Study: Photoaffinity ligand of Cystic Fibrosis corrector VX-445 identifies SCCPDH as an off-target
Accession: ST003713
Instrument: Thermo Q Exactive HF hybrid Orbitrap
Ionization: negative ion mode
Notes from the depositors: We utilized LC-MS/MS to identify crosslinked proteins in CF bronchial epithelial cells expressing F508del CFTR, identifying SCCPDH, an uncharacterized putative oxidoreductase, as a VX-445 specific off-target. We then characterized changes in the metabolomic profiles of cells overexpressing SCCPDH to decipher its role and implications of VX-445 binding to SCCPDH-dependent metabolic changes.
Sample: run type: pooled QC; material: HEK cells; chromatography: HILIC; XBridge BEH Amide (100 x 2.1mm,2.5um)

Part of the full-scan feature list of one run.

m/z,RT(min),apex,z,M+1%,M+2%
236.009,2.42,4.4e4,-,-,-
231.048,2.42,4.2e4,-,-,-
233.044,2.43,1.4e5,-,-,-
232.048,2.43,7.3e4,-,-,-
774.531,2.44,5.0e4,-,-,-
485.338,2.44,4.7e4,-,-,-
160.029,2.45,1.1e5,-,-,-
448.181,2.46,1.3e5,-,-,-
157.011,2.46,8.2e4,-,-,-
192.998,2.46,1.0e5,-,-,-
99.926,2.46,6.2e4,-,-,-
433.011,2.48,6.9e4,-,-,-
202.041,2.48,6.5e4,-,-,-
786.531,2.48,9.7e4,-,-,-
789.549,2.48,7.2e4,-,-,-
325.008,2.49,9.3e4,-,-,-
234.976,2.50,1.2e5,-,-,-
229.952,2.50,1.0e5,-,-,-
144.959,2.50,7.1e4,-,-,-
339.008,2.50,6.6e4,-,-,-
221.012,2.50,1.8e5,-,-,-
788.545,2.50,1.3e5,-,-,-
291.007,2.50,1.3e5,-,-,-
351.008,2.50,6.6e4,-,-,-
276.992,2.52,1.0e5,-,-,-
308.998,2.52,9.6e4,-,-,-
288.986,2.52,7.9e4,-,-,-
323.006,2.53,1.1e5,-,-,-
103.003,2.53,1.1e5,-,-,-
155.951,2.54,8.7e4,-,-,-
325.008,2.55,8.5e4,-,-,-
202.041,2.55,6.2e4,-,-,-
358.995,2.55,5.9e4,-,-,-
885.551,2.56,1.6e5,1,57,-
760.515,2.56,1.5e5,-,-,-
336.993,2.56,7.9e4,-,-,-
226.994,2.56,7.6e4,-,-,-
134.030,2.56,5.7e4,-,-,-
130.992,2.56,7.3e4,-,-,-
252.088,2.57,1.2e5,-,-,-
174.059,2.57,1.0e5,-,-,-
405.017,2.57,7.4e4,-,-,-
389.005,2.57,5.6e4,-,-,-
497.025,2.57,4.7e4,-,-,-
289.012,2.57,4.3e4,-,-,-
88.818,2.58,1.4e5,-,-,-
144.959,2.58,5.4e4,-,-,-
449.024,2.58,3.9e4,-,-,-
335.014,2.59,4.2e4,-,-,-
883.534,2.59,4.1e4,-,-,-
379.002,2.59,4.0e4,-,-,-
187.032,2.59,1.1e5,-,-,-
355.020,2.59,7.6e4,-,-,-
387.026,2.59,6.4e4,-,-,-
503.015,2.59,4.4e4,-,-,-
117.018,2.59,4.4e4,-,-,-
384.994,2.59,4.0e4,-,-,-
348.993,2.59,3.5e4,-,-,-
241.973,2.59,3.2e4,-,-,-
255.026,2.59,3.1e4,-,-,-
443.015,2.59,3.1e4,-,-,-
301.012,2.60,6.4e4,-,-,-
196.072,2.60,4.9e4,-,-,-
519.027,2.60,4.8e4,-,-,-
175.061,2.60,4.8e4,-,-,-
361.011,2.60,4.0e4,-,-,-
182.987,2.60,4.0e4,-,-,-
303.007,2.60,3.9e4,-,-,-
497.006,2.60,3.1e4,-,-,-
394.997,2.60,3.1e4,-,-,-
223.008,2.60,3.0e4,-,-,-
887.566,2.61,1.0e5,1,53,-
150.055,2.61,6.3e4,-,-,-
833.520,2.61,5.5e4,-,-,-
371.015,2.61,5.5e4,-,-,-
467.014,2.61,4.1e4,-,-,-
220.984,2.61,3.0e4,-,-,-
383.015,2.62,6.1e4,-,-,-
433.012,2.62,5.8e4,-,-,-
286.996,2.62,4.4e4,-,-,-
268.986,2.62,3.3e4,-,-,-
278.981,2.62,3.1e4,-,-,-
419.016,2.62,3.1e4,-,-,-
483.028,2.62,2.8e4,-,-,-
228.991,2.62,2.7e4,-,-,-
431.033,2.62,2.7e4,-,-,-
333.018,2.62,5.0e4,-,-,-
144.041,2.62,4.3e4,-,-,-
427.020,2.62,4.0e4,-,-,-
429.037,2.62,3.9e4,-,-,-
338.989,2.62,3.6e4,-,-,-
240.991,2.62,3.3e4,-,-,-
529.031,2.62,3.3e4,-,-,-
363.028,2.62,2.8e4,-,-,-
457.013,2.62,2.7e4,-,-,-
89.040,2.63,1.3e5,-,-,-
423.008,2.63,6.2e4,-,-,-
250.739,2.63,4.3e4,-,-,-
485.025,2.63,4.2e4,-,-,-
415.003,2.63,3.8e4,-,-,-
